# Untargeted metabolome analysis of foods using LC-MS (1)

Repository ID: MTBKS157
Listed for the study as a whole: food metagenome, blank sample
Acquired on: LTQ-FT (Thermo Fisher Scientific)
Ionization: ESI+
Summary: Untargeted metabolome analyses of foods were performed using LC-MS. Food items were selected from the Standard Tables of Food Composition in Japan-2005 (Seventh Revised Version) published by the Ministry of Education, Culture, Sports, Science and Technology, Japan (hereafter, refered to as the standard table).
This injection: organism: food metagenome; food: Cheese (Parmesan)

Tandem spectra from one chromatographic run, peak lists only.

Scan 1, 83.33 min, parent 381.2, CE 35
```text
363.3 → 100
```

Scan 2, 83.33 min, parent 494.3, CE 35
```text
183.5 → 5
184.1 → 35
476.4 → 100
477.5 → 99
```

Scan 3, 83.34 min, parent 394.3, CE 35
```text
174.0 → 18
177.3 → 25
217.1 → 16
263.3 → 16
273.5 → 16
280.9 → 21
294.6 → 27
295.2 → 21
312.4 → 16
323.2 → 32
341.5 → 35
353.2 → 16
358.8 → 15
362.4 → 92
363.8 → 34
376.3 → 100
377.3 → 96
385.5 → 15
```

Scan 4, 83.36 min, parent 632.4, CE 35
```text
199.9 → 9
262.3 → 10
294.1 → 10
305.1 → 8
316.0 → 8
339.1 → 24
428.4 → 9
467.1 → 100
487.4 → 6
500.1 → 5
503.9 → 13
547.3 → 11
558.6 → 6
579.2 → 8
589.5 → 18
597.3 → 11
614.4 → 100
615.4 → 27
```

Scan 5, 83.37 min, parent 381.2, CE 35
```text
321.4 → 5
323.4 → 4
363.2 → 100
364.5 → 6
```

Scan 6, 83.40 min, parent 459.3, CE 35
```text
383.4 → 20
405.4 → 11
423.5 → 17
441.4 → 100
```

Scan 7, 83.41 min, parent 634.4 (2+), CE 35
```text
200.4 → 32
254.2 → 25
300.1 → 39
309.8 → 22
344.2 → 70
383.2 → 25
432.3 → 31
433.3 → 22
507.1 → 22
547.3 → 27
564.5 → 53
581.9 → 48
608.5 → 22
616.5 → 100
617.3 → 85
872.3 → 27
942.4 → 21
1074.5 → 32
```

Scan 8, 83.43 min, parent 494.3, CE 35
```text
184.1 → 22
476.4 → 100
```

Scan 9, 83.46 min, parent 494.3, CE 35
```text
184.1 → 21
476.5 → 100
```

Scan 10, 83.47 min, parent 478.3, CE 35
```text
245.3 → 4
337.4 → 67
460.2 → 100
```

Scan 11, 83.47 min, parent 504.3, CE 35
```text
363.3 → 100
486.3 → 13
```

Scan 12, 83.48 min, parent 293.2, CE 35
```text
149.0 → 4
151.1 → 22
159.1 → 10
177.1 → 12
223.2 → 13
235.2 → 6
237.2 → 6
239.3 → 5
247.2 → 8
251.2 → 6
257.2 → 15
275.2 → 100
```
